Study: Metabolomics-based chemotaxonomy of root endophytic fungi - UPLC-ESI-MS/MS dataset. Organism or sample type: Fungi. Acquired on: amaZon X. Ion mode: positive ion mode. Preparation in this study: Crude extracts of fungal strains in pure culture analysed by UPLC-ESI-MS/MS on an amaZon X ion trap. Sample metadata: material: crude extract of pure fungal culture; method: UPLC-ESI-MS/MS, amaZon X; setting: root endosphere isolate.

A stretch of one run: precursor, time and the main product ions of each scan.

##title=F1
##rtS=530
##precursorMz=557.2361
| mz | I |
| ----- | ----- |
| 496.9699 | 43 |
| 529.0157 | 999 |
| 529.9976 | 350 |
| 531.0613 | 47 |
| 555.2192 | 123 |

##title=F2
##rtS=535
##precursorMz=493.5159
| mz | I |
| ----- | ----- |
| 219.1347 | 70 |
| 295.1014 | 70 |
| 301.1092 | 74 |
| 346.1852 | 355 |
| 347.2063 | 76 |
| 349.1737 | 57 |
| 394.1631 | 799 |
| 395.1436 | 182 |
| 448.2299 | 190 |
| 449.1013 | 55 |
| 465.2435 | 999 |
| 466.2233 | 205 |
| 474.2040 | 188 |
| 475.2085 | 87 |
| 476.2976 | 52 |

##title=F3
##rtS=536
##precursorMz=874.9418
| mz | I |
| ----- | ----- |
| 362.1769 | 689 |
| 363.2256 | 199 |
| 416.2141 | 252 |
| 477.2154 | 612 |
| 489.2548 | 234 |
| 558.1962 | 250 |
| 659.3121 | 426 |
| 677.2852 | 216 |
| 757.4327 | 486 |
| 775.4299 | 309 |
| 776.4343 | 236 |
| 802.4507 | 401 |
| 803.4797 | 253 |
| 830.5084 | 270 |
| 846.5088 | 582 |
| 847.4657 | 229 |
| 856.4761 | 999 |
| 857.5060 | 497 |

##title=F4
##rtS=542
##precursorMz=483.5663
| mz | I |
| ----- | ----- |
| 171.0455 | 218 |
| 284.0977 | 298 |
| 313.2441 | 999 |
| 314.2258 | 223 |

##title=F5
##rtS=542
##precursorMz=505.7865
| mz | I |
| ----- | ----- |
| 192.9949 | 119 |
| 261.0637 | 42 |
| 278.1360 | 251 |
| 446.2798 | 265 |
| 447.2989 | 70 |
| 470.2602 | 125 |
| 487.3050 | 692 |
| 488.2625 | 999 |
| 489.2543 | 359 |
| 490.3507 | 63 |

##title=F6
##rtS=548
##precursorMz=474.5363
| mz | I |
| ----- | ----- |
| 148.0155 | 87 |
| 159.0727 | 44 |
| 160.0023 | 75 |
| 185.0822 | 53 |
| 199.0595 | 82 |
| 201.9960 | 999 |
| 202.9713 | 97 |
| 204.0109 | 61 |
| 255.1284 | 99 |
| 268.0532 | 66 |
| 273.2254 | 154 |
| 335.1283 | 47 |
| 353.1672 | 529 |
| 354.2276 | 116 |
| 456.1964 | 74 |
| 457.2026 | 43 |

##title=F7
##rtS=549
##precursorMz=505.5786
| mz | I |
| ----- | ----- |
| 193.0334 | 139 |
| 278.0983 | 198 |
| 428.2878 | 41 |
| 445.3935 | 45 |
| 446.3028 | 246 |
| 447.3404 | 99 |
| 469.3141 | 43 |
| 470.2671 | 115 |
| 471.2703 | 47 |
| 487.3022 | 859 |
| 488.2566 | 999 |
| 489.2200 | 394 |
| 490.2128 | 82 |

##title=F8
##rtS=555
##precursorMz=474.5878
| mz | I |
| ----- | ----- |
| 148.0560 | 51 |
| 159.9967 | 65 |
| 202.0111 | 999 |
| 257.1939 | 233 |
| 270.0863 | 44 |
| 275.1941 | 115 |
| 353.1603 | 93 |
| 355.1914 | 54 |
| 458.2216 | 56 |

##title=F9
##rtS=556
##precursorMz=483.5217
| mz | I |
| ----- | ----- |
| 171.0279 | 124 |
| 284.0820 | 182 |
| 313.2400 | 999 |
| 314.2687 | 99 |

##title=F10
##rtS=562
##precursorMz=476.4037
| mz | I |
| ----- | ----- |
| 148.0208 | 61 |
| 201.1846 | 48 |
| 201.9922 | 999 |
| 203.0207 | 119 |
| 257.1724 | 211 |
| 258.0380 | 48 |
| 275.1584 | 95 |
| 458.1205 | 54 |

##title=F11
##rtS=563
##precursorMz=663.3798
| mz | I |
| ----- | ----- |
| 255.0432 | 155 |
| 509.1325 | 151 |
| 511.1271 | 308 |
| 512.1096 | 88 |
| 527.0912 | 79 |
| 537.0694 | 76 |
| 555.0965 | 74 |
| 569.0777 | 154 |
| 585.1176 | 473 |
| 586.1115 | 175 |
| 587.0885 | 999 |
| 588.0879 | 354 |
| 589.0405 | 96 |
| 613.0331 | 280 |
| 614.0286 | 103 |
| 644.0876 | 211 |
| 645.0701 | 514 |
| 646.0662 | 144 |

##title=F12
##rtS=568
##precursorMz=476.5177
| mz | I |
| ----- | ----- |
| 148.0333 | 54 |
| 160.0833 | 42 |
| 201.0905 | 53 |
| 201.9825 | 999 |
| 203.0432 | 120 |
| 257.1485 | 247 |
| 258.1672 | 74 |
| 273.1376 | 230 |
| 275.1669 | 119 |
| 282.0464 | 42 |
| 458.2863 | 67 |
| 459.2780 | 47 |
| 460.2055 | 59 |

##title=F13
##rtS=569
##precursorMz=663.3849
| mz | I |
| ----- | ----- |
| 255.0351 | 157 |
| 479.0514 | 72 |
| 509.0955 | 160 |
| 511.0842 | 241 |
| 512.0644 | 78 |
| 527.0760 | 71 |
| 537.0450 | 53 |
| 569.0709 | 97 |
| 585.0685 | 360 |
| 586.1074 | 156 |
| 587.0940 | 999 |
| 588.0536 | 330 |
| 588.9904 | 63 |
| 603.0364 | 69 |
| 613.0520 | 214 |
| 644.0456 | 135 |
| 645.0997 | 395 |
| 646.0675 | 138 |

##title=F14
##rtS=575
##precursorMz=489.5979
| mz | I |
| ----- | ----- |
| 177.0436 | 146 |
| 189.0644 | 109 |
| 201.0284 | 999 |
| 239.0831 | 160 |
| 259.1298 | 260 |
| 271.1776 | 675 |
| 289.1401 | 109 |
| 335.1024 | 163 |
| 401.1397 | 195 |
| 441.2130 | 132 |
| 443.1198 | 363 |
| 445.2094 | 299 |
| 459.1909 | 480 |
| 460.2308 | 250 |
| 471.0605 | 139 |
| 471.2568 | 146 |
| 472.2126 | 212 |
| 473.2082 | 226 |

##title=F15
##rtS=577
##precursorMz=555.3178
| mz | I |
| ----- | ----- |
| 259.0126 | 50 |
| 347.1524 | 73 |
| 397.0758 | 88 |
| 405.1616 | 48 |
| 468.9857 | 61 |
| 473.0036 | 43 |
| 497.0148 | 76 |
| 506.9545 | 45 |
| 508.2316 | 85 |
| 511.2468 | 151 |
| 524.9663 | 42 |
| 528.9969 | 999 |
| 536.2167 | 100 |
| 537.1479 | 55 |
| 539.0072 | 102 |

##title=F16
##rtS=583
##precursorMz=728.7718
| mz | I |
| ----- | ----- |
| 201.9971 | 112 |
| 400.1214 | 999 |
| 401.1310 | 206 |
| 442.1571 | 367 |
| 443.1848 | 80 |
| 454.1189 | 691 |
| 455.1373 | 223 |
| 456.1714 | 59 |
| 476.2140 | 215 |
| 477.2403 | 118 |
| 709.3110 | 97 |

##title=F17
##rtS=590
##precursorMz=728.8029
| mz | I |
| ----- | ----- |
| 202.0138 | 160 |
| 257.1895 | 71 |
| 400.1418 | 999 |
| 401.1432 | 353 |
| 402.1775 | 57 |
| 427.1797 | 42 |
| 442.1149 | 370 |
| 443.1409 | 103 |
| 454.1348 | 819 |
| 455.1587 | 285 |
| 456.1528 | 53 |
| 476.2625 | 482 |
| 477.3091 | 138 |
| 643.2767 | 104 |
| 709.2881 | 359 |
| 710.3386 | 121 |
| 711.2871 | 70 |

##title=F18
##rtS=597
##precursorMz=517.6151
| mz | I |
| ----- | ----- |
| 317.1925 | 999 |
| 318.1873 | 166 |
| 371.1957 | 171 |
| 473.2446 | 166 |
| 474.2210 | 57 |
| 499.2148 | 149 |
| 500.1388 | 54 |

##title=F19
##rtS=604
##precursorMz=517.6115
| mz | I |
| ----- | ----- |
| 317.1723 | 999 |
| 318.2554 | 151 |
| 371.1974 | 126 |
| 372.2664 | 80 |
| 473.2937 | 187 |
| 474.3926 | 88 |
| 479.3656 | 44 |
| 499.2628 | 158 |
| 500.2014 | 73 |
| 501.2918 | 69 |

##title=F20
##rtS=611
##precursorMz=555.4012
| mz | I |
| ----- | ----- |
| 203.2106 | 107 |
| 243.0021 | 126 |
| 381.1788 | 91 |
| 405.1649 | 134 |
| 419.7410 | 105 |
| 449.2469 | 156 |
| 467.2068 | 123 |
| 473.7318 | 105 |
| 493.3407 | 105 |
| 501.4292 | 300 |
| 511.1829 | 341 |
| 511.9313 | 164 |
| 513.4911 | 92 |
| 525.0238 | 902 |
| 525.9802 | 999 |
| 529.0013 | 624 |
| 537.1458 | 265 |
| 538.9980 | 483 |

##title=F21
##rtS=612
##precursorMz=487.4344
| mz | I |
| ----- | ----- |
| 177.0756 | 142 |
| 201.0220 | 999 |
| 202.0157 | 123 |
| 203.0598 | 137 |
| 269.0976 | 159 |
| 285.1729 | 99 |
| 287.1600 | 521 |
| 341.0990 | 89 |
| 359.1454 | 321 |
| 396.3344 | 84 |
| 441.3158 | 107 |
| 443.2055 | 159 |
| 451.0702 | 114 |
| 458.7991 | 82 |
| 468.1365 | 184 |
| 469.2373 | 106 |
| 471.2744 | 929 |
| 472.1650 | 85 |

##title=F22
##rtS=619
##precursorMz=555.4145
| mz | I |
| ----- | ----- |
| 285.9814 | 132 |
| 361.1241 | 171 |
| 405.0640 | 126 |
| 429.2228 | 112 |
| 467.2786 | 155 |
| 475.2335 | 121 |
| 491.3038 | 154 |
| 492.0532 | 105 |
| 493.1688 | 270 |
| 509.0122 | 131 |
| 511.1649 | 333 |
| 525.0120 | 999 |
| 525.9753 | 518 |
| 529.0084 | 754 |
| 536.2863 | 376 |
| 537.1140 | 165 |
| 538.9330 | 336 |
| 539.0692 | 122 |

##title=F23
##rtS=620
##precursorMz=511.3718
| mz | I |
| ----- | ----- |
| 283.2822 | 260 |
| 341.0752 | 228 |
| 373.1876 | 204 |
| 379.1454 | 230 |
| 433.1794 | 272 |
| 451.1296 | 284 |
| 459.2666 | 188 |
| 463.1078 | 203 |
| 467.2479 | 661 |
| 470.0562 | 197 |
| 473.9973 | 421 |
| 476.0118 | 185 |
| 477.2020 | 591 |
| 478.2014 | 283 |
| 491.3904 | 537 |
| 493.2275 | 999 |
| 495.1311 | 463 |
| 498.2513 | 246 |

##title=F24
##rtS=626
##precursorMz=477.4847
| mz | I |
| ----- | ----- |
| 200.9895 | 999 |
| 201.9960 | 114 |
| 259.1888 | 44 |
| 459.2388 | 121 |

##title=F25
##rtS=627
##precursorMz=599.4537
| mz | I |
| ----- | ----- |
| 301.2036 | 141 |
| 317.2270 | 113 |
| 442.0530 | 113 |
| 464.9913 | 103 |
| 477.1613 | 97 |
| 499.2091 | 999 |
| 500.2129 | 198 |
| 511.1531 | 108 |
| 513.2220 | 125 |
| 537.2626 | 193 |
| 551.9597 | 177 |
| 555.2649 | 255 |
| 572.0969 | 185 |
| 576.3259 | 96 |
| 580.3958 | 112 |
| 581.0090 | 96 |
| 582.3494 | 127 |
| 583.3945 | 104 |

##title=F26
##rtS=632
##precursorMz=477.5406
| mz | I |
| ----- | ----- |
| 201.0195 | 999 |
| 201.9818 | 165 |
| 459.2017 | 138 |
| 460.1925 | 46 |

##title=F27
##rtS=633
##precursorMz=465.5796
| mz | I |
| ----- | ----- |
| 190.9908 | 999 |
| 191.9619 | 115 |
| 198.9147 | 57 |
| 242.9199 | 57 |
| 257.1555 | 43 |
| 311.0327 | 84 |
| 355.0154 | 174 |
| 385.2246 | 92 |
| 447.2084 | 40 |

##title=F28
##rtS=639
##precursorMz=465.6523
| mz | I |
| ----- | ----- |
| 167.0165 | 69 |
| 190.9857 | 999 |
| 192.0070 | 160 |
| 198.9099 | 174 |
| 242.9041 | 142 |
| 257.2937 | 47 |
| 311.0501 | 317 |
| 313.1283 | 64 |
| 355.0646 | 748 |
| 385.3490 | 116 |
| 423.1965 | 53 |
| 447.1895 | 140 |
| 449.4330 | 57 |
| 461.4170 | 73 |
| 461.9826 | 53 |
| 462.3355 | 50 |
| 463.6853 | 53 |
| 464.1248 | 75 |

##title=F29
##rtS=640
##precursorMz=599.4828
| mz | I |
| ----- | ----- |
| 383.1835 | 216 |
| 418.3220 | 441 |
| 423.2534 | 369 |
| 444.0223 | 394 |
| 449.2586 | 232 |
| 467.2172 | 231 |
| 473.3768 | 687 |
| 511.2121 | 285 |
| 517.3397 | 221 |
| 518.3818 | 288 |
| 518.6226 | 209 |
| 537.2164 | 399 |
| 538.1379 | 265 |
| 555.2128 | 999 |
| 556.8076 | 210 |
| 575.9737 | 294 |
| 581.1830 | 370 |
| 597.2959 | 272 |

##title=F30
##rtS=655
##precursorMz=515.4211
| mz | I |
| ----- | ----- |
| 211.0008 | 66 |
| 259.9281 | 60 |
| 315.1679 | 999 |
| 316.1929 | 252 |
| 327.1740 | 631 |
| 328.2202 | 128 |
| 369.1894 | 181 |
| 370.2836 | 42 |
| 381.2776 | 45 |
| 434.9800 | 40 |
| 435.1851 | 99 |
| 436.2002 | 55 |
| 497.2292 | 176 |
| 498.2320 | 53 |

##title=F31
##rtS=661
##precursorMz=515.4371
| mz | I |
| ----- | ----- |
| 210.9951 | 71 |
| 283.2043 | 610 |
| 284.2847 | 78 |
| 315.2130 | 999 |
| 316.1960 | 372 |
| 327.1903 | 418 |
| 328.1505 | 114 |
| 349.1010 | 93 |
| 369.1567 | 81 |
| 429.4241 | 67 |
| 457.0218 | 67 |
| 482.3031 | 81 |
| 483.3485 | 223 |
| 484.2624 | 77 |
| 496.1732 | 440 |
| 497.2266 | 240 |
| 498.3863 | 69 |
| 504.2411 | 79 |

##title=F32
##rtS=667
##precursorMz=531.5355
| mz | I |
| ----- | ----- |
| 189.0574 | 130 |
| 311.2454 | 100 |
| 331.2158 | 999 |
| 332.1713 | 179 |
| 349.0365 | 134 |
| 356.9906 | 128 |
| 363.1999 | 110 |
| 385.2154 | 218 |
| 446.1250 | 96 |
| 473.2739 | 123 |
| 474.2361 | 139 |
| 487.2313 | 225 |
| 495.3059 | 106 |
| 499.1839 | 644 |
| 500.2262 | 296 |
| 511.0726 | 112 |
| 514.2926 | 99 |
| 515.2330 | 370 |

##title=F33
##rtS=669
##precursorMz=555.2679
| mz | I |
| ----- | ----- |
| 371.1919 | 999 |
| 423.9611 | 258 |
| 465.2358 | 250 |
| 467.1574 | 263 |
| 495.4265 | 296 |
| 499.2406 | 367 |
| 505.9594 | 264 |
| 509.3293 | 261 |
| 511.2529 | 888 |
| 523.1319 | 375 |
| 524.9409 | 431 |
| 529.0114 | 507 |
| 535.3550 | 455 |
| 535.9632 | 271 |
| 537.1327 | 587 |
| 538.3472 | 369 |
| 539.0371 | 599 |
| 539.3840 | 393 |

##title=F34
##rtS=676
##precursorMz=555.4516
| mz | I |
| ----- | ----- |
| 177.0690 | 49 |
| 265.0609 | 48 |
| 301.1096 | 146 |
| 371.0827 | 151 |
| 372.1446 | 62 |
| 421.2134 | 54 |
| 451.3676 | 125 |
| 509.2618 | 78 |
| 511.1862 | 154 |
| 513.1582 | 59 |
| 514.4597 | 72 |
| 525.0729 | 77 |
| 526.1802 | 90 |
| 529.0110 | 83 |
| 533.6662 | 71 |
| 537.4336 | 74 |
| 539.3431 | 999 |
| 540.2780 | 67 |

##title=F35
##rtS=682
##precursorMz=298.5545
| mz | I |
| ----- | ----- |
| 109.1152 | 145 |
| 179.9564 | 173 |
| 181.9859 | 184 |
| 189.1473 | 167 |
| 219.0840 | 75 |
| 232.9594 | 316 |
| 241.2015 | 223 |
| 243.1763 | 47 |
| 279.1105 | 183 |
| 279.8606 | 999 |
| 280.1315 | 404 |
| 280.8972 | 309 |
| 296.3031 | 145 |

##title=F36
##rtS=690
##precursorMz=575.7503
| mz | I |
| ----- | ----- |
| 311.1683 | 640 |
| 327.2719 | 394 |
| 339.8991 | 729 |
| 385.0216 | 449 |
| 405.2362 | 398 |
| 483.5016 | 552 |
| 491.2570 | 580 |
| 492.0331 | 811 |
| 528.7602 | 471 |
| 530.9938 | 396 |
| 531.2927 | 482 |
| 538.4697 | 563 |
| 539.1078 | 353 |
| 543.1797 | 334 |
| 555.9207 | 999 |
| 556.7404 | 560 |
| 557.0370 | 447 |
| 557.3582 | 894 |

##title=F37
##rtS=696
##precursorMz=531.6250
| mz | I |
| ----- | ----- |
| 293.1005 | 93 |
| 295.1409 | 135 |
| 349.1466 | 999 |
| 350.1229 | 131 |
| 431.0708 | 105 |
| 433.3282 | 152 |
| 439.2346 | 81 |
| 445.3513 | 76 |
| 447.8030 | 159 |
| 485.1894 | 100 |
| 487.2133 | 144 |
| 489.2704 | 115 |
| 497.2457 | 124 |
| 510.9936 | 78 |
| 512.4259 | 128 |
| 513.2076 | 105 |
| 514.0670 | 94 |
| 515.3669 | 93 |

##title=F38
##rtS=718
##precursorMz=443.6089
| mz | I |
| ----- | ----- |
| 145.0345 | 212 |
| 195.0216 | 426 |
| 203.8335 | 194 |
| 223.1154 | 409 |
| 241.2395 | 232 |
| 261.0038 | 831 |
| 271.1154 | 522 |
| 283.0847 | 212 |
| 309.2260 | 181 |
| 337.8032 | 453 |
| 355.0530 | 698 |
| 381.3695 | 371 |
| 382.3632 | 562 |
| 391.3786 | 299 |
| 398.2407 | 704 |
| 424.9288 | 999 |
| 425.4297 | 470 |
| 429.0283 | 362 |

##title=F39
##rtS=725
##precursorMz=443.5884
| mz | I |
| ----- | ----- |
| 173.1213 | 272 |
| 261.0670 | 164 |
| 303.1246 | 207 |
| 310.1367 | 140 |
| 347.2094 | 126 |
| 357.1574 | 224 |
| 407.1886 | 208 |
| 409.3123 | 385 |
| 415.3031 | 123 |
| 420.9893 | 247 |
| 421.7153 | 320 |
| 422.7404 | 140 |
| 423.2920 | 214 |
| 424.1768 | 376 |
| 425.2362 | 340 |
| 426.2388 | 275 |
| 427.2454 | 999 |
| 433.2410 | 167 |

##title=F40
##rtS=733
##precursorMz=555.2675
| mz | I |
| ----- | ----- |
| 281.2717 | 190 |
| 283.2050 | 358 |
| 327.1440 | 329 |
| 371.1089 | 667 |
| 409.2879 | 249 |
| 469.9647 | 245 |
| 473.2969 | 205 |
| 493.1853 | 314 |
| 509.1637 | 194 |
| 511.2191 | 999 |
| 512.2401 | 218 |
| 519.1016 | 246 |
| 524.6305 | 167 |
| 536.0688 | 216 |
| 538.2297 | 191 |
| 539.3091 | 540 |
| 543.6440 | 170 |
| 545.0589 | 332 |

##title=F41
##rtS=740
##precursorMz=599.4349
| mz | I |
| ----- | ----- |
| 296.3351 | 176 |
| 328.1467 | 173 |
| 371.2516 | 208 |
| 377.2346 | 213 |
| 464.1206 | 375 |
| 493.1989 | 209 |
| 511.2281 | 252 |
| 524.8392 | 170 |
| 537.2662 | 296 |
| 555.2573 | 999 |
| 556.3004 | 332 |
| 563.2994 | 216 |
| 572.0531 | 299 |
| 579.1873 | 180 |
| 580.0599 | 258 |
| 580.3793 | 307 |
| 581.2430 | 601 |
| 582.2684 | 381 |

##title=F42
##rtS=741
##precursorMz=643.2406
| mz | I |
| ----- | ----- |
| 196.1611 | 65 |
| 197.1761 | 66 |
| 260.9809 | 63 |
| 309.1125 | 66 |
| 409.1383 | 84 |
| 427.2719 | 74 |
| 443.1233 | 127 |
| 461.2155 | 520 |
| 462.1661 | 235 |
| 511.1998 | 79 |
| 555.2084 | 107 |
| 556.1784 | 180 |
| 579.0940 | 124 |
| 597.2597 | 916 |
| 598.2590 | 184 |
| 599.2747 | 211 |
| 625.3882 | 123 |
| 643.2379 | 999 |

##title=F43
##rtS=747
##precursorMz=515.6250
| mz | I |
| ----- | ----- |
| 350.2017 | 999 |
| 350.6969 | 360 |
| 351.1960 | 165 |

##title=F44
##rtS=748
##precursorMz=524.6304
| mz | I |
| ----- | ----- |
| 313.2844 | 996 |
| 314.1755 | 136 |
| 327.1402 | 216 |
| 331.2029 | 91 |
| 357.7100 | 130 |
| 358.1935 | 291 |
| 359.1866 | 999 |
| 359.7019 | 768 |
| 360.1290 | 490 |
| 360.6878 | 272 |
| 387.1014 | 60 |
| 416.2408 | 67 |
| 461.2719 | 57 |
| 463.2258 | 70 |
| 479.1050 | 103 |
| 481.2052 | 88 |
| 490.3655 | 66 |
| 506.3869 | 79 |

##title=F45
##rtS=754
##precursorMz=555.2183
| mz | I |
| ----- | ----- |
| 301.1475 | 479 |
| 327.1943 | 828 |
| 371.0842 | 999 |
| 423.1400 | 336 |
| 449.2308 | 337 |
| 467.1500 | 320 |
| 493.2797 | 395 |
| 509.4766 | 281 |
| 510.3294 | 382 |
| 511.2203 | 740 |
| 512.2390 | 377 |
| 525.9906 | 329 |
| 529.0466 | 300 |
| 535.0955 | 364 |
| 535.5064 | 273 |
| 536.1891 | 376 |
| 537.1008 | 652 |
| 537.4359 | 457 |

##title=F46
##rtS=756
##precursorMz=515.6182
| mz | I |
| ----- | ----- |
| 353.3300 | 164 |
| 395.3293 | 150 |
| 415.1581 | 352 |
| 421.0445 | 208 |
| 457.3148 | 610 |
| 458.3983 | 168 |
| 467.9922 | 167 |
| 469.3326 | 255 |
| 473.3093 | 518 |
| 474.3039 | 241 |
| 479.2180 | 160 |
| 481.2056 | 150 |
| 487.0113 | 198 |
| 496.2232 | 999 |
| 497.1524 | 261 |
| 497.3864 | 519 |
| 499.2564 | 365 |
| 504.2228 | 153 |

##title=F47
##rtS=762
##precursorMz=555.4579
| mz | I |
| ----- | ----- |
| 232.0953 | 41 |
| 327.1410 | 147 |
| 343.1766 | 51 |
| 511.3133 | 48 |
| 536.2369 | 66 |
| 537.3505 | 999 |
| 538.2003 | 213 |
| 538.4219 | 81 |
| 544.7428 | 82 |

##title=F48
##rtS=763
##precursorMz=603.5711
| mz | I |
| ----- | ----- |
| 224.8358 | 395 |
| 313.0602 | 373 |
| 339.1471 | 250 |
| 349.1570 | 209 |
| 474.4289 | 201 |
| 484.0844 | 192 |
| 515.2278 | 234 |
| 516.1670 | 213 |
| 517.2660 | 212 |
| 541.2129 | 237 |
| 559.2272 | 999 |
| 559.4467 | 346 |
| 560.2533 | 997 |
| 561.2091 | 221 |
| 584.4640 | 310 |
| 585.2704 | 449 |
| 586.1488 | 264 |
| 588.5868 | 238 |

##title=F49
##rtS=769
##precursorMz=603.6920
| mz | I |
| ----- | ----- |
| 247.1625 | 270 |
| 269.1912 | 235 |
| 312.2718 | 228 |
| 313.1393 | 950 |
| 334.9293 | 414 |
| 349.0412 | 358 |
| 403.2093 | 268 |
| 515.3577 | 611 |
| 516.3389 | 315 |
| 558.9993 | 250 |
| 559.2254 | 999 |
| 559.3955 | 402 |
| 560.3627 | 412 |
| 561.0845 | 237 |
| 561.3089 | 227 |
| 584.1569 | 265 |
| 585.0070 | 320 |
| 585.3122 | 466 |

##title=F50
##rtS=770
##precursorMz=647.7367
| mz | I |
| ----- | ----- |
| 419.1710 | 110 |
| 421.1934 | 103 |
| 437.3257 | 180 |
| 517.0227 | 98 |
| 535.2997 | 107 |
| 589.0706 | 110 |
| 590.3051 | 132 |
| 602.3260 | 98 |
| 603.3838 | 214 |
| 611.1740 | 146 |
| 628.2709 | 184 |
| 629.0585 | 154 |
| 629.7473 | 134 |
| 630.4451 | 156 |
| 642.3369 | 106 |
| 643.2203 | 999 |
| 644.2341 | 247 |
| 645.3373 | 264 |

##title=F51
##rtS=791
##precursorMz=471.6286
| mz | I |
| ----- | ----- |
| 162.0845 | 284 |
| 184.9283 | 147 |
| 227.0214 | 78 |
| 230.0529 | 137 |
| 255.9595 | 145 |
| 259.1156 | 79 |
| 260.2098 | 85 |
| 261.0496 | 215 |
| 299.2108 | 143 |
| 310.2762 | 999 |
| 340.0217 | 233 |
| 385.1779 | 103 |
| 426.3338 | 144 |
| 427.3344 | 190 |
| 430.4336 | 117 |
| 434.1219 | 93 |
| 453.4594 | 195 |
| 467.1823 | 535 |

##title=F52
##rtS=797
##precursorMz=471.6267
| mz | I |
| ----- | ----- |
| 160.8823 | 215 |
| 163.1154 | 257 |
| 191.2451 | 234 |
| 194.9770 | 208 |
| 207.0117 | 310 |
| 218.0533 | 266 |
| 341.1284 | 450 |
| 344.1232 | 205 |
| 345.2290 | 253 |
| 361.1776 | 549 |
| 387.1989 | 289 |
| 425.3617 | 198 |
| 427.1468 | 204 |
| 430.3846 | 999 |
| 452.4475 | 618 |
| 453.1056 | 267 |
| 455.2216 | 469 |
| 464.2094 | 309 |

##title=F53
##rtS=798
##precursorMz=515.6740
| mz | I |
| ----- | ----- |
| 374.1471 | 217 |
| 377.1475 | 100 |
| 381.2824 | 130 |
| 442.3052 | 107 |
| 447.1157 | 110 |
| 455.2588 | 314 |
| 468.9751 | 115 |
| 471.2525 | 138 |
| 472.3221 | 109 |
| 473.2741 | 999 |
| 495.0987 | 165 |
| 496.1558 | 253 |
| 496.9582 | 142 |
| 497.2925 | 144 |
| 499.3198 | 123 |
| 511.1948 | 845 |
| 512.1650 | 188 |
| 513.2181 | 102 |

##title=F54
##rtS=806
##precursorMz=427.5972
| mz | I |
| ----- | ----- |
| 251.2192 | 155 |
| 257.1549 | 147 |
| 285.0391 | 131 |
| 309.2623 | 999 |
| 315.0383 | 167 |
| 339.2913 | 132 |
| 343.0330 | 140 |
| 367.4263 | 141 |
| 373.2870 | 192 |
| 381.3043 | 131 |
| 383.2417 | 167 |
| 391.2159 | 154 |
| 392.2106 | 141 |
| 407.3536 | 152 |
| 408.1385 | 291 |
| 408.3433 | 517 |
| 409.2898 | 929 |
| 410.2626 | 344 |

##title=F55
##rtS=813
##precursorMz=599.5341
| mz | I |
| ----- | ----- |
| 285.0013 | 676 |
| 341.3441 | 225 |
| 420.2096 | 278 |
| 428.1528 | 301 |
| 494.2413 | 214 |
| 504.2921 | 244 |
| 506.5438 | 210 |
| 518.0531 | 211 |
| 539.5432 | 239 |
| 540.2097 | 396 |
| 541.2433 | 218 |
| 555.1773 | 999 |
| 555.3220 | 314 |
| 568.1782 | 238 |
| 580.4758 | 498 |
| 581.3052 | 760 |
| 582.3269 | 415 |
| 583.3954 | 215 |

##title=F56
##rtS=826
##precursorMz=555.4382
| mz | I |
| ----- | ----- |
| 270.3087 | 270 |
| 299.2622 | 341 |
| 303.0805 | 301 |
| 327.0299 | 416 |
| 371.1221 | 496 |
| 471.2504 | 230 |
| 476.2728 | 232 |
| 479.0837 | 330 |
| 493.3005 | 453 |
| 501.4297 | 333 |
| 508.3349 | 288 |
| 511.1869 | 690 |
| 535.4711 | 288 |
| 536.4014 | 314 |
| 537.1369 | 802 |
| 537.4070 | 684 |
| 538.4358 | 999 |
| 553.4739 | 226 |

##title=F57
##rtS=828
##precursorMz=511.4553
| mz | I |
| ----- | ----- |
| 215.1086 | 420 |
| 265.0536 | 404 |
| 283.1515 | 694 |
| 303.0679 | 538 |
| 327.1895 | 999 |
| 339.0923 | 209 |
| 343.0952 | 384 |
| 369.6512 | 330 |
| 371.0915 | 540 |
| 405.1824 | 264 |
| 464.3113 | 362 |
| 465.2622 | 540 |
| 466.2846 | 280 |
| 467.1689 | 667 |
| 491.9015 | 206 |
| 492.3408 | 439 |
| 493.2764 | 663 |
| 495.1605 | 897 |

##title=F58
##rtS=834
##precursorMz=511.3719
| mz | I |
| ----- | ----- |
| 264.9935 | 324 |
| 283.2535 | 468 |
| 327.1271 | 968 |
| 343.0512 | 454 |
| 369.7208 | 389 |
| 371.2706 | 465 |
| 381.2196 | 275 |
| 413.0867 | 278 |
| 423.1999 | 330 |
| 426.5229 | 321 |
| 443.2496 | 321 |
| 465.3247 | 368 |
| 466.1817 | 999 |
| 467.1925 | 816 |
| 492.3182 | 483 |
| 492.9038 | 297 |
| 493.3570 | 783 |
| 495.2218 | 968 |

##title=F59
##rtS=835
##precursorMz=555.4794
| mz | I |
| ----- | ----- |
| 371.1699 | 189 |
| 425.2832 | 172 |
| 467.2320 | 141 |
| 483.2657 | 149 |
| 491.3798 | 184 |
| 495.3701 | 149 |
| 503.1731 | 133 |
| 509.3403 | 140 |
| 511.2284 | 593 |
| 537.2270 | 207 |
| 537.4312 | 157 |
| 538.5492 | 999 |
| 538.8286 | 140 |
| 539.2742 | 201 |
| 539.5547 | 210 |
| 550.6626 | 320 |
| 551.2832 | 233 |
| 553.4364 | 179 |

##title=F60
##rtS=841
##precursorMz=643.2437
| mz | I |
| ----- | ----- |
| 196.1194 | 189 |
| 197.1100 | 157 |
| 428.2737 | 190 |
| 453.4474 | 128 |
| 471.2985 | 209 |
| 501.2101 | 127 |
| 511.2375 | 137 |
| 529.2727 | 127 |
| 555.1440 | 206 |
| 556.2130 | 478 |
| 582.1157 | 152 |
| 597.2615 | 250 |
| 599.2158 | 557 |
| 600.2960 | 162 |
| 601.2826 | 160 |
| 624.9794 | 124 |
| 625.2810 | 266 |
| 641.4242 | 999 |

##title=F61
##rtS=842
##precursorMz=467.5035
| mz | I |
| ----- | ----- |
| 161.1510 | 578 |
| 190.1367 | 478 |
| 239.0734 | 372 |
| 283.1272 | 836 |
| 311.0002 | 475 |
| 355.0139 | 737 |
| 409.1474 | 416 |
| 410.3460 | 694 |
| 421.3392 | 898 |
| 422.1449 | 373 |
| 423.1901 | 497 |
| 427.1424 | 510 |
| 448.3269 | 481 |
| 449.1492 | 665 |
| 449.3007 | 377 |
| 450.4404 | 404 |
| 451.3220 | 999 |
| 463.7175 | 393 |

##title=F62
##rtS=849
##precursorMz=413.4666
| mz | I |
| ----- | ----- |
| 170.9774 | 169 |
| 188.9422 | 151 |
| 301.0740 | 999 |
| 302.0509 | 113 |
| 328.8359 | 44 |
| 394.3496 | 45 |

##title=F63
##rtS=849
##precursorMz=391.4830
| mz | I |
| ----- | ----- |
| 149.0056 | 999 |
| 150.0421 | 77 |
| 167.0034 | 180 |
| 278.7088 | 60 |
| 279.1021 | 234 |

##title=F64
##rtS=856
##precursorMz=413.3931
| mz | I |
| ----- | ----- |
| 170.9587 | 112 |
| 172.0959 | 262 |
| 175.1176 | 62 |
| 188.8964 | 163 |
| 217.1211 | 77 |
| 229.9033 | 66 |
| 273.2058 | 64 |
| 300.7182 | 85 |
| 301.0983 | 999 |
| 302.1077 | 154 |
| 341.2894 | 82 |
| 367.3500 | 80 |
| 383.2422 | 58 |
| 393.2316 | 134 |
| 394.2380 | 144 |
| 394.4035 | 68 |
| 395.2568 | 275 |
| 396.3041 | 90 |

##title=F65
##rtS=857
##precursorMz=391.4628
| mz | I |
| ----- | ----- |
| 112.9668 | 43 |
| 149.0047 | 999 |
| 166.9943 | 225 |
| 260.2651 | 44 |
| 278.7962 | 160 |
| 279.1124 | 302 |

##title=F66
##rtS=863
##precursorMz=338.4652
| mz | I |
| ----- | ----- |
| 109.0961 | 64 |
| 111.1408 | 61 |
| 121.1080 | 78 |
| 125.1463 | 57 |
| 135.1209 | 136 |
| 149.1295 | 124 |
| 163.1460 | 105 |
| 177.1083 | 131 |
| 191.2041 | 64 |
| 207.2200 | 71 |
| 209.0927 | 74 |
| 219.1349 | 69 |
| 233.1414 | 79 |
| 268.2220 | 65 |
| 303.2913 | 999 |
| 304.2985 | 231 |
| 321.2764 | 890 |
| 322.3353 | 147 |

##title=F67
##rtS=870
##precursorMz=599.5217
| mz | I |
| ----- | ----- |
| 298.8344 | 230 |
| 319.2003 | 189 |
| 347.1879 | 258 |
| 371.1716 | 180 |
| 415.0791 | 375 |
| 432.1807 | 827 |
| 433.2632 | 459 |
| 494.1533 | 210 |
| 530.5217 | 188 |
| 537.2903 | 324 |
| 544.2719 | 205 |
| 555.1753 | 999 |
| 556.1882 | 211 |
| 557.2708 | 193 |
| 580.4568 | 441 |
| 581.3818 | 485 |
| 583.3706 | 396 |
| 597.5355 | 216 |

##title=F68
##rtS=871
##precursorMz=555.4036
| mz | I |
| ----- | ----- |
| 298.3731 | 107 |
| 299.0590 | 147 |
| 300.2884 | 135 |
| 303.1073 | 103 |
| 315.2875 | 123 |
| 327.1518 | 260 |
| 371.1538 | 201 |
| 385.1791 | 117 |
| 501.2407 | 134 |
| 511.2167 | 440 |
| 535.4218 | 208 |
| 536.6116 | 191 |
| 537.2434 | 330 |
| 538.3405 | 214 |
| 539.3896 | 206 |
| 550.6262 | 999 |
| 551.2208 | 203 |
| 551.6400 | 368 |

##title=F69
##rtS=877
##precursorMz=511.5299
| mz | I |
| ----- | ----- |
| 178.1153 | 116 |
| 228.2466 | 133 |
| 256.2405 | 728 |
| 283.2007 | 999 |
| 303.2687 | 124 |
| 311.2365 | 256 |
| 327.1302 | 470 |
| 343.0750 | 150 |
| 379.1701 | 127 |
| 407.3882 | 139 |
| 423.2687 | 206 |
| 465.3413 | 310 |
| 467.2926 | 347 |
| 493.2171 | 321 |
| 494.2611 | 125 |
| 495.1998 | 808 |
| 495.3926 | 273 |
| 496.2410 | 196 |

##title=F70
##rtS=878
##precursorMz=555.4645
| mz | I |
| ----- | ----- |
| 299.0718 | 132 |
| 301.1289 | 142 |
| 371.1146 | 269 |
| 405.2851 | 133 |
| 467.2247 | 162 |
| 509.2586 | 164 |
| 511.2037 | 555 |
| 512.1575 | 194 |
| 513.3881 | 134 |
| 536.1049 | 161 |
| 537.2490 | 208 |
| 537.5157 | 175 |
| 538.4689 | 360 |
| 539.2449 | 178 |
| 539.5338 | 142 |
| 550.6274 | 999 |
| 551.4569 | 492 |
| 551.7183 | 205 |

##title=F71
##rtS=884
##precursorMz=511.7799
| mz | I |
| ----- | ----- |
| 256.2798 | 973 |
| 283.2155 | 999 |
| 284.2802 | 305 |
| 293.1494 | 122 |
| 303.1104 | 160 |
| 311.3512 | 173 |
| 327.1564 | 338 |
| 327.3232 | 140 |
| 343.0677 | 235 |
| 369.8689 | 131 |
| 423.1426 | 155 |
| 465.2409 | 140 |
| 466.2628 | 126 |
| 467.2143 | 386 |
| 475.1617 | 155 |
| 493.0860 | 175 |
| 494.3996 | 153 |
| 495.2573 | 473 |

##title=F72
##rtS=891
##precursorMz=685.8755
| mz | I |
| ----- | ----- |
| 205.1466 | 273 |
| 441.1156 | 273 |
| 513.3246 | 536 |
| 518.1783 | 367 |
| 597.1400 | 217 |
| 599.2832 | 989 |
| 640.3084 | 756 |
| 641.1149 | 265 |
| 641.5174 | 758 |
| 643.2098 | 287 |
| 647.3658 | 222 |
| 665.3222 | 557 |
| 666.5854 | 804 |
| 667.7233 | 271 |
| 668.3889 | 295 |
| 669.3032 | 454 |
| 677.3345 | 518 |
| 683.2990 | 999 |

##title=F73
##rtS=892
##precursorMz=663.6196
| mz | I |
| ----- | ----- |
| 336.1568 | 45 |
| 495.2917 | 336 |
| 496.2715 | 218 |
| 549.3492 | 56 |
| 551.3014 | 887 |
| 552.2852 | 381 |
| 553.2869 | 66 |
| 607.3136 | 999 |
| 607.6002 | 53 |
| 608.2784 | 288 |

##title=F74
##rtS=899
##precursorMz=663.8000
| mz | I |
| ----- | ----- |
| 495.2580 | 261 |
| 496.2614 | 206 |
| 497.3462 | 44 |
| 551.2864 | 867 |
| 552.2377 | 342 |
| 553.3272 | 102 |
| 607.3109 | 999 |
| 608.3110 | 310 |
